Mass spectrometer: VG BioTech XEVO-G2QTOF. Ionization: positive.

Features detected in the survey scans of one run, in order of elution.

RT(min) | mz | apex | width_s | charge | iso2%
5.88 | 460.161 | 1.3e2 | 7 | - | -
5.93 | 1255.274 | 1.4e2 | 8 | - | -
5.93 | 203.182 | 1.2e2 | 5 | - | -
5.94 | 643.389 | 3.0e2 | 7 | - | -
5.94 | 749.109 | 1.7e2 | 10 | - | -
5.94 | 721.105 | 1.6e2 | 9 | - | -
5.94 | 910.443 | 1.3e2 | 2 | - | -
5.94 | 329.249 | 1.1e2 | 3 | - | -
5.95 | 747.152 | 1.6e2 | 4 | - | -
5.95 | 169.087 | 1.4e2 | 4 | - | -
5.95 | 239.162 | 1.4e2 | 3 | - | -
5.95 | 318.676 | 1.2e2 | 5 | - | -
5.96 | 662.395 | 1.1e2 | 3 | - | -
5.97 | 153.128 | 2.2e2 | 10 | - | -
5.97 | 163.041 | 2.1e2 | 8 | - | -
5.97 | 537.209 | 2.0e2 | 3 | - | -
5.97 | 209.153 | 1.4e2 | 9 | - | -
5.99 | 169.974 | 2.1e2 | 3 | - | -
6.01 | 570.229 | 3.0e2 | 5 | - | -
6.02 | 1070.381 | 3.7e2 | 4 | - | -
6.02 | 324.080 | 2.2e2 | 5 | - | -
6.02 | 526.215 | 1.6e2 | 6 | - | -
6.02 | 195.993 | 1.2e2 | 5 | - | -
6.02 | 304.564 | 1.1e2 | 5 | - | -
6.03 | 570.244 | 2.8e2 | 3 | - | -
6.03 | 570.216 | 2.0e2 | 3 | - | -
6.03 | 111.521 | 1.8e2 | 7 | - | -
6.03 | 190.960 | 1.1e2 | 5 | - | -
6.06 | 293.206 | 1.2e2 | 5 | - | -
6.07 | 211.132 | 1.3e2 | 4 | - | -
6.08 | 110.022 | 1.9e2 | 1 | - | -
6.09 | 537.249 | 2.5e2 | 3 | - | -
6.09 | 1082.609 | 2.2e2 | 4 | - | -
6.09 | 224.160 | 1.1e2 | 3 | - | -
6.09 | 1083.033 | 2.2e2 | 2 | - | -
6.09 | 581.211 | 3.4e2 | 2 | - | -
6.10 | 163.038 | 2.5e2 | 5 | - | -
6.10 | 441.300 | 1.6e2 | 1 | - | -
6.10 | 622.199 | 1.2e2 | 2 | - | -
6.10 | 169.977 | 2.7e2 | 5 | - | -
6.10 | 483.196 | 2.5e2 | 1 | - | -
6.10 | 184.987 | 2.0e2 | 5 | - | -
6.11 | 623.214 | 2.7e2 | 2 | - | -
6.11 | 186.957 | 2.1e2 | 5 | - | -
6.11 | 169.122 | 2.1e2 | 11 | - | -
6.11 | 90.506 | 2.1e2 | 2 | - | -
6.11 | 102.034 | 1.7e2 | 1 | - | -
6.11 | 153.129 | 1.5e2 | 8 | - | -
6.11 | 389.186 | 1.1e2 | 5 | - | -
6.11 | 197.152 | 1.1e2 | 1 | - | -
6.11 | 171.147 | 2.4e2 | 2 | - | -
6.11 | 154.990 | 1.3e2 | 2 | - | -
6.11 | 483.238 | 3.2e2 | 3 | - | -
6.11 | 111.521 | 2.5e2 | 2 | - | -
6.11 | 544.224 | 1.7e2 | 1 | - | -
6.11 | 135.116 | 1.4e2 | 3 | - | -
6.11 | 149.932 | 1.3e2 | 4 | - | -
6.11 | 225.185 | 1.3e2 | 2 | - | -
6.11 | 89.504 | 1.3e2 | 3 | - | -
6.11 | 139.989 | 1.8e2 | 4 | - | -
6.11 | 223.986 | 1.5e2 | 2 | - | -
6.11 | 130.051 | 1.3e2 | 2 | - | -
6.12 | 130.965 | 2.9e2 | 13 | - | -
6.12 | 191.165 | 2.9e2 | 3 | - | -
6.12 | 565.220 | 1.2e2 | 10 | - | -
6.12 | 139.113 | 1.2e2 | 2 | - | -
6.13 | 483.228 | 2.8e2 | 2 | - | -
6.13 | 295.228 | 1.4e2 | 2 | - | -
6.13 | 449.103 | 1.2e2 | 2 | - | -
6.13 | 213.146 | 4.0e2 | 3 | - | -
6.13 | 163.040 | 2.3e2 | 2 | - | -
6.14 | 158.003 | 1.7e2 | 1 | - | -
6.14 | 609.157 | 2.3e2 | 1 | - | -
6.14 | 581.210 | 1.6e2 | 2 | - | -
6.14 | 173.153 | 1.3e2 | 2 | - | -
6.14 | 94.044 | 1.1e2 | 2 | - | -
6.14 | 110.020 | 3.7e2 | 3 | - | -
6.14 | 128.949 | 2.0e2 | 5 | - | -
6.14 | 139.987 | 1.7e2 | 3 | - | -
6.14 | 544.221 | 1.2e2 | 2 | - | -
6.14 | 563.185 | 1.7e2 | 2 | - | -
6.14 | 1082.470 | 1.6e2 | 1 | - | -
6.15 | 593.210 | 2.8e2 | 3 | - | -
6.15 | 182.984 | 1.7e2 | 3 | - | -
6.15 | 130.048 | 1.1e2 | 2 | - | -
6.15 | 229.121 | 3.2e2 | 3 | - | -
6.15 | 133.101 | 1.2e2 | 2 | - | -
6.16 | 593.221 | 1.8e2 | 1 | - | -
6.16 | 90.504 | 2.6e2 | 1 | - | -
6.16 | 609.175 | 2.2e2 | 5 | - | -
6.16 | 1082.478 | 1.7e2 | 1 | - | -
6.16 | 89.508 | 1.2e2 | 1 | - | -
6.17 | 1082.745 | 2.4e2 | 1 | - | -
6.17 | 532.247 | 3.9e2 | 3 | 1 | -
6.17 | 579.182 | 2.0e2 | 1 | - | -
6.17 | 593.195 | 1.3e2 | 1 | - | -
6.17 | 141.983 | 1.2e2 | 2 | - | -
6.17 | 163.043 | 2.2e2 | 1 | - | -
6.17 | 130.052 | 1.4e2 | 1 | - | -
6.18 | 1082.458 | 2.6e2 | 1 | - | -
6.18 | 560.274 | 2.4e2 | 3 | - | -
6.18 | 169.975 | 2.3e2 | 5 | - | -
6.18 | 1082.612 | 2.0e2 | 1 | - | -
6.18 | 139.990 | 1.7e2 | 1 | - | -
6.18 | 1262.860 | 1.5e2 | 1 | - | -
6.18 | 559.216 | 1.1e2 | 2 | - | -
6.18 | 90.506 | 2.6e2 | 2 | - | -
6.18 | 449.105 | 1.6e2 | 2 | - | -
6.18 | 483.196 | 1.3e2 | 6 | - | -
6.18 | 1262.901 | 1.1e2 | 1 | - | -
6.18 | 609.160 | 2.7e2 | 1 | - | -
6.18 | 163.036 | 2.4e2 | 7 | - | -
6.18 | 565.206 | 2.1e2 | 2 | - | -
6.18 | 401.363 | 1.9e2 | 2 | - | -
6.18 | 227.182 | 1.7e2 | 1 | - | -
6.18 | 295.225 | 1.6e2 | 4 | - | -
6.18 | 449.115 | 1.5e2 | 5 | - | -
6.18 | 425.304 | 1.4e2 | 1 | - | -
6.18 | 441.309 | 1.3e2 | 1 | - | -
6.19 | 493.188 | 3.8e2 | 4 | - | -
6.19 | 171.138 | 2.0e2 | 2 | - | -
6.19 | 541.211 | 1.7e2 | 1 | - | -
6.19 | 634.316 | 1.6e2 | 3 | - | -
6.19 | 513.212 | 1.1e2 | 3 | - | -
6.19 | 423.289 | 1.1e2 | 4 | - | -
6.19 | 441.296 | 1.4e2 | 5 | - | -
6.19 | 574.272 | 2.2e2 | 4 | - | -
6.19 | 509.169 | 1.6e2 | 4 | - | -
6.19 | 304.574 | 1.3e2 | 3 | - | -
6.19 | 185.157 | 1.1e2 | 4 | - | -
6.21 | 574.262 | 2.1e2 | 4 | - | -
6.21 | 494.189 | 1.7e2 | 3 | - | -
6.21 | 483.209 | 1.2e2 | 3 | - | -
6.21 | 639.177 | 1.2e2 | 5 | - | -
6.23 | 169.122 | 2.4e2 | 4 | - | -
6.23 | 442.310 | 1.6e2 | 2 | - | -
6.24 | 400.369 | 2.1e2 | 2 | - | -
6.24 | 102.032 | 1.3e2 | 6 | - | -
6.24 | 541.201 | 2.6e2 | 3 | - | -
6.24 | 128.951 | 2.5e2 | 3 | - | -
6.24 | 133.099 | 1.8e2 | 2 | - | -
6.24 | 947.514 | 1.7e2 | 3 | - | -
6.24 | 1082.744 | 1.6e2 | 3 | - | -
6.24 | 537.250 | 1.1e2 | 1 | - | -
6.25 | 239.165 | 1.4e2 | 3 | - | -
6.25 | 139.109 | 1.2e2 | 1 | - | -
6.25 | 947.771 | 1.2e2 | 4 | - | -
6.25 | 674.245 | 3.0e2 | 2 | - | -
6.25 | 111.521 | 1.9e2 | 5 | - | -
6.25 | 147.931 | 1.4e2 | 4 | - | -
6.25 | 449.098 | 1.2e2 | 3 | - | -
6.26 | 675.220 | 2.2e2 | 2 | - | -
6.26 | 149.930 | 1.6e2 | 2 | - | -
6.26 | 130.049 | 1.4e2 | 2 | - | -
6.26 | 141.959 | 1.1e2 | 5 | - | -
6.26 | 1082.460 | 2.5e2 | 2 | - | -
6.26 | 224.169 | 1.6e2 | 2 | - | -
6.26 | 199.989 | 1.4e2 | 2 | - | -
6.26 | 188.961 | 1.3e2 | 2 | - | -
6.27 | 675.230 | 2.2e2 | 1 | - | -
6.27 | 467.244 | 1.9e2 | 4 | - | -
6.27 | 1263.025 | 1.2e2 | 1 | - | -
6.27 | 223.983 | 1.2e2 | 2 | - | -
6.27 | 1082.591 | 1.9e2 | 2 | - | -
6.27 | 182.984 | 1.2e2 | 9 | - | -
6.27 | 171.145 | 2.5e2 | 6 | - | -
6.27 | 441.302 | 1.2e2 | 2 | - | -
6.28 | 609.165 | 1.8e2 | 3 | - | -
6.28 | 400.355 | 1.4e2 | 7 | - | -
6.28 | 355.105 | 1.4e2 | 2 | - | -
6.29 | 745.320 | 1.1e2 | 3 | - | -
6.29 | 239.165 | 1.1e2 | 4 | - | -
6.30 | 424.296 | 2.0e2 | 2 | - | -
6.31 | 304.565 | 2.1e2 | 4 | - | -
6.31 | 225.149 | 1.2e2 | 2 | - | -
6.32 | 1071.416 | 3.7e2 | 2 | - | -
6.32 | 423.296 | 2.9e2 | 5 | - | -
6.32 | 441.304 | 2.7e2 | 4 | - | -
6.32 | 526.208 | 2.5e2 | 4 | - | -
6.32 | 302.562 | 2.4e2 | 4 | - | -
6.32 | 459.309 | 1.7e2 | 3 | - | -
6.33 | 449.105 | 1.2e2 | 6 | - | -
6.34 | 1070.431 | 2.3e2 | 4 | - | -
6.34 | 121.102 | 2.2e2 | 6 | - | -
6.34 | 1075.358 | 1.9e2 | 3 | - | -
6.34 | 549.171 | 1.7e2 | 3 | - | -
6.34 | 1082.169 | 1.5e2 | 3 | - | -
6.34 | 195.992 | 1.2e2 | 6 | - | -
6.35 | 220.180 | 1.7e2 | 4 | - | -
6.36 | 524.195 | 1.3e2 | 4 | - | -
6.36 | 135.118 | 1.1e2 | 9 | - | -
6.36 | 579.187 | 1.9e2 | 5 | - | -
6.36 | 155.106 | 1.5e2 | 5 | - | -
6.36 | 157.998 | 1.4e2 | 3 | - | -
6.36 | 140.996 | 1.1e2 | 4 | - | -
6.39 | 154.990 | 1.7e2 | 4 | - | -
6.39 | 158.007 | 1.1e2 | 4 | - | -
6.39 | 481.228 | 2.6e2 | 4 | - | -
6.39 | 197.154 | 1.8e2 | 5 | - | -
6.39 | 1082.885 | 1.6e2 | 6 | - | -
6.39 | 499.227 | 1.6e2 | 3 | - | -
6.39 | 91.502 | 1.4e2 | 3 | - | -
6.40 | 522.199 | 3.4e2 | 3 | - | -
6.40 | 293.217 | 2.3e2 | 3 | - | -
6.40 | 982.477 | 1.3e2 | 2 | 1 | -
6.40 | 156.990 | 1.2e2 | 6 | - | -
6.40 | 516.262 | 3.3e2 | 4 | - | -
6.40 | 447.215 | 2.8e2 | 2 | - | -
6.40 | 186.956 | 2.3e2 | 5 | - | -
6.40 | 537.183 | 1.6e2 | 5 | - | -
6.40 | 185.151 | 1.3e2 | 2 | - | -
6.40 | 171.993 | 1.2e2 | 8 | - | -
6.41 | 521.180 | 3.5e2 | 3 | - | -
6.41 | 593.202 | 1.7e2 | 5 | - | -
6.41 | 526.285 | 1.5e2 | 3 | - | -
6.41 | 483.238 | 1.4e2 | 5 | - | -
6.42 | 521.206 | 3.6e2 | 2 | - | -
6.42 | 295.230 | 2.2e2 | 3 | - | -
6.42 | 224.164 | 1.1e2 | 3 | - | -
6.42 | 186.960 | 1.3e2 | 5 | - | -
6.43 | 515.237 | 3.7e2 | 3 | - | -
6.43 | 566.227 | 3.0e2 | 4 | 1 | -
6.43 | 171.137 | 1.4e2 | 4 | - | -
6.44 | 130.964 | 2.2e2 | 2 | - | -
6.45 | 186.956 | 2.2e2 | 4 | - | -
6.45 | 560.289 | 1.1e2 | 4 | - | -
6.46 | 590.221 | 2.2e2 | 2 | - | -
6.46 | 547.195 | 1.4e2 | 4 | - | -
6.46 | 149.930 | 1.2e2 | 9 | - | -
6.46 | 517.227 | 3.0e2 | 4 | - | -
6.46 | 530.185 | 2.6e2 | 3 | - | -
6.46 | 527.191 | 1.5e2 | 2 | - | -
6.46 | 158.004 | 1.2e2 | 8 | - | -
6.47 | 547.207 | 1.8e2 | 5 | - | -
6.47 | 591.196 | 1.7e2 | 4 | - | -
6.47 | 295.220 | 1.3e2 | 3 | - | -
6.47 | 407.293 | 3.6e2 | 4 | - | -
6.47 | 691.384 | 3.0e2 | 4 | - | -
6.47 | 163.038 | 2.6e2 | 4 | - | -
6.47 | 408.298 | 2.1e2 | 3 | - | -
6.47 | 158.000 | 2.0e2 | 3 | - | -
6.47 | 523.192 | 1.2e2 | 3 | - | -
6.47 | 437.270 | 1.1e2 | 3 | - | -
6.48 | 531.194 | 3.5e2 | 4 | - | -
6.48 | 541.207 | 3.0e2 | 5 | - | -
6.48 | 559.220 | 1.2e2 | 3 | - | -
6.49 | 425.297 | 3.7e2 | 4 | 1 | -
6.49 | 407.307 | 1.5e2 | 3 | - | -
6.49 | 710.356 | 1.2e2 | 4 | - | -
6.50 | 425.306 | 2.9e2 | 5 | - | -
6.50 | 153.124 | 2.5e2 | 3 | - | -
6.50 | 270.638 | 1.9e2 | 3 | - | -
6.50 | 253.176 | 1.4e2 | 4 | - | -
6.50 | 246.155 | 1.3e2 | 6 | - | -
6.50 | 182.983 | 1.3e2 | 6 | - | -
6.51 | 184.985 | 3.6e2 | 4 | - | -
6.51 | 153.127 | 3.0e2 | 8 | - | -
6.51 | 531.205 | 2.1e2 | 4 | - | -
6.51 | 130.051 | 1.5e2 | 3 | - | -
6.51 | 130.961 | 1.4e2 | 2 | - | -
6.51 | 112.518 | 1.2e2 | 9 | - | -
6.51 | 291.648 | 1.2e2 | 3 | - | -
6.52 | 565.200 | 3.5e2 | 5 | - | -
6.52 | 90.505 | 2.1e2 | 6 | - | -
6.52 | 197.150 | 1.8e2 | 3 | - | -
6.52 | 186.982 | 1.7e2 | 2 | - | -
6.52 | 199.176 | 1.5e2 | 6 | - | -
6.52 | 443.301 | 1.3e2 | 3 | - | -
6.52 | 111.521 | 2.8e2 | 3 | - | -
6.52 | 224.163 | 1.5e2 | 3 | - | -
6.52 | 135.116 | 1.4e2 | 6 | - | -
6.54 | 163.042 | 1.4e2 | 3 | - | -
6.54 | 190.955 | 1.3e2 | 2 | - | -
6.54 | 566.214 | 1.2e2 | 2 | - | -
6.55 | 91.503 | 1.6e2 | 3 | - | -
6.55 | 139.989 | 2.4e2 | 3 | - | -
6.55 | 130.967 | 2.2e2 | 4 | - | -
6.55 | 147.931 | 1.8e2 | 1 | - | -
6.55 | 465.229 | 1.4e2 | 1 | - | -
6.55 | 139.111 | 1.1e2 | 3 | - | -
6.55 | 102.035 | 1.1e2 | 4 | - | -
6.55 | 309.200 | 1.1e2 | 3 | - | -
6.56 | 186.955 | 2.4e2 | 2 | - | -
6.56 | 565.221 | 2.3e2 | 4 | - | -
6.56 | 224.160 | 1.2e2 | 3 | - | -
6.56 | 148.059 | 1.9e2 | 1 | - | -
6.56 | 223.990 | 1.8e2 | 5 | - | -
6.57 | 139.986 | 2.2e2 | 4 | - | -
6.57 | 188.958 | 1.9e2 | 1 | - | -
6.57 | 154.987 | 1.3e2 | 6 | - | -
6.58 | 293.212 | 2.1e2 | 16 | - | -
6.58 | 199.171 | 1.2e2 | 4 | - | -
6.60 | 567.158 | 1.5e2 | 4 | - | -
6.60 | 1039.423 | 1.3e2 | 3 | - | -
6.60 | 287.597 | 1.1e2 | 7 | - | -
6.61 | 491.171 | 2.9e2 | 3 | - | -
6.61 | 332.086 | 2.7e2 | 6 | - | -
6.61 | 569.216 | 2.0e2 | 3 | - | -
6.61 | 465.187 | 2.0e2 | 4 | - | -
6.61 | 325.584 | 1.8e2 | 4 | - | -
6.61 | 555.152 | 1.8e2 | 4 | - | -
6.61 | 552.164 | 1.5e2 | 6 | - | -
6.61 | 113.017 | 1.2e2 | 5 | - | -
6.61 | 130.006 | 1.2e2 | 5 | - | -
6.61 | 554.239 | 1.2e2 | 7 | - | -
6.63 | 529.232 | 3.7e2 | 5 | - | -
6.63 | 451.206 | 1.9e2 | 4 | - | -
6.63 | 513.218 | 1.7e2 | 5 | - | -
6.63 | 303.585 | 1.6e2 | 5 | - | -
6.63 | 334.581 | 1.6e2 | 4 | - | -
6.63 | 305.073 | 1.4e2 | 4 | - | -
6.63 | 327.085 | 1.3e2 | 6 | - | -
6.63 | 1059.358 | 1.1e2 | 4 | - | -
6.64 | 304.580 | 2.8e2 | 4 | - | -
6.66 | 537.249 | 2.2e2 | 5 | - | -
6.66 | 153.125 | 1.5e2 | 3 | - | -
6.69 | 293.217 | 1.4e2 | 6 | - | -
6.69 | 158.003 | 1.1e2 | 7 | - | -
6.69 | 113.016 | 1.1e2 | 6 | - | -
6.70 | 528.188 | 3.9e2 | 1 | - | -
6.70 | 149.929 | 1.4e2 | 6 | - | -
6.70 | 190.959 | 1.9e2 | 2 | - | -
6.70 | 130.964 | 2.8e2 | 7 | - | -
6.71 | 163.039 | 2.8e2 | 2 | - | -
6.71 | 224.163 | 1.6e2 | 3 | - | -
6.71 | 171.150 | 1.3e2 | 6 | - | -
6.71 | 128.954 | 1.7e2 | 2 | - | -
6.71 | 147.934 | 1.6e2 | 8 | - | -
6.71 | 295.229 | 1.3e2 | 1 | - | -
6.71 | 149.133 | 1.2e2 | 4 | - | -
6.71 | 94.044 | 1.2e2 | 3 | - | -
6.71 | 171.991 | 1.1e2 | 5 | - | -
6.72 | 169.977 | 2.0e2 | 2 | - | -
6.72 | 494.203 | 1.5e2 | 2 | - | -
6.72 | 449.107 | 1.2e2 | 2 | - | -
6.72 | 616.286 | 1.1e2 | 1 | - | -
6.73 | 504.217 | 2.3e2 | 1 | - | -
6.73 | 90.508 | 1.6e2 | 2 | - | -
6.73 | 528.204 | 3.9e2 | 2 | - | -
6.73 | 184.985 | 2.7e2 | 7 | - | -
6.73 | 130.968 | 2.0e2 | 2 | - | -
6.73 | 186.958 | 1.6e2 | 3 | - | -
6.73 | 542.230 | 1.3e2 | 2 | - | -
6.73 | 355.103 | 1.2e2 | 2 | - | -
6.73 | 115.964 | 1.2e2 | 3 | - | -
6.73 | 131.535 | 1.2e2 | 2 | - | -
6.73 | 558.264 | 1.1e2 | 1 | - | -
6.73 | 541.237 | 1.4e2 | 1 | - | -
6.74 | 579.177 | 3.2e2 | 1 | - | -
6.74 | 586.283 | 2.1e2 | 1 | - | -
6.74 | 493.188 | 3.7e2 | 1 | - | -
6.74 | 528.185 | 1.6e2 | 3 | - | -
6.74 | 183.138 | 1.1e2 | 3 | - | -
6.75 | 509.178 | 3.1e2 | 2 | - | -
6.75 | 558.248 | 2.7e2 | 3 | - | -
6.75 | 510.170 | 1.1e2 | 2 | - | -
6.75 | 111.521 | 2.5e2 | 3 | - | -
6.75 | 91.504 | 1.8e2 | 2 | - | -
6.75 | 606.243 | 1.6e2 | 2 | - | -
6.75 | 528.198 | 3.8e2 | 3 | - | -
6.75 | 547.202 | 3.3e2 | 2 | - | -
6.75 | 495.205 | 2.8e2 | 1 | - | -
6.75 | 541.220 | 2.1e2 | 3 | - | -
6.75 | 182.987 | 1.1e2 | 1 | - | -
6.76 | 169.980 | 2.4e2 | 12 | - | -
6.76 | 149.932 | 1.3e2 | 1 | - | -
6.77 | 541.231 | 1.6e2 | 2 | - | -
6.77 | 224.163 | 1.3e2 | 3 | - | -
6.77 | 130.049 | 1.1e2 | 8 | - | -
6.77 | 130.967 | 2.3e2 | 1 | - | -
6.77 | 163.041 | 1.9e2 | 2 | - | -
6.77 | 102.034 | 1.6e2 | 2 | - | -
6.77 | 493.175 | 1.5e2 | 3 | - | -
6.77 | 169.975 | 2.2e2 | 3 | - | -
6.77 | 510.195 | 1.4e2 | 2 | - | -
6.78 | 579.171 | 1.7e2 | 2 | - | -
6.78 | 586.279 | 1.6e2 | 2 | - | -
6.78 | 482.225 | 1.2e2 | 4 | - | -
6.78 | 537.186 | 2.1e2 | 2 | 1 | -
6.78 | 128.951 | 1.8e2 | 3 | - | -
6.78 | 148.061 | 1.6e2 | 1 | - | -
6.78 | 482.237 | 1.5e2 | 2 | - | -
6.78 | 176.093 | 1.4e2 | 2 | - | -
6.78 | 579.189 | 1.3e2 | 2 | - | -
6.78 | 190.956 | 1.2e2 | 1 | - | -
6.78 | 141.984 | 1.1e2 | 3 | - | -
6.79 | 544.291 | 2.5e2 | 3 | 1 | -
6.79 | 295.224 | 1.6e2 | 4 | - | -
6.79 | 171.136 | 1.8e2 | 8 | - | -
6.79 | 197.153 | 1.6e2 | 2 | - | -
6.79 | 293.215 | 2.1e2 | 5 | - | -
6.80 | 158.001 | 2.1e2 | 11 | - | -
6.80 | 139.991 | 1.4e2 | 3 | - | -
6.80 | 113.016 | 1.7e2 | 2 | - | -
6.80 | 527.178 | 1.7e2 | 1 | - | -
6.80 | 139.113 | 1.2e2 | 2 | - | -
6.80 | 149.929 | 1.2e2 | 2 | - | -
6.81 | 112.518 | 2.0e2 | 4 | - | -
6.81 | 603.177 | 1.4e2 | 4 | - | -
6.81 | 182.961 | 1.3e2 | 5 | - | -
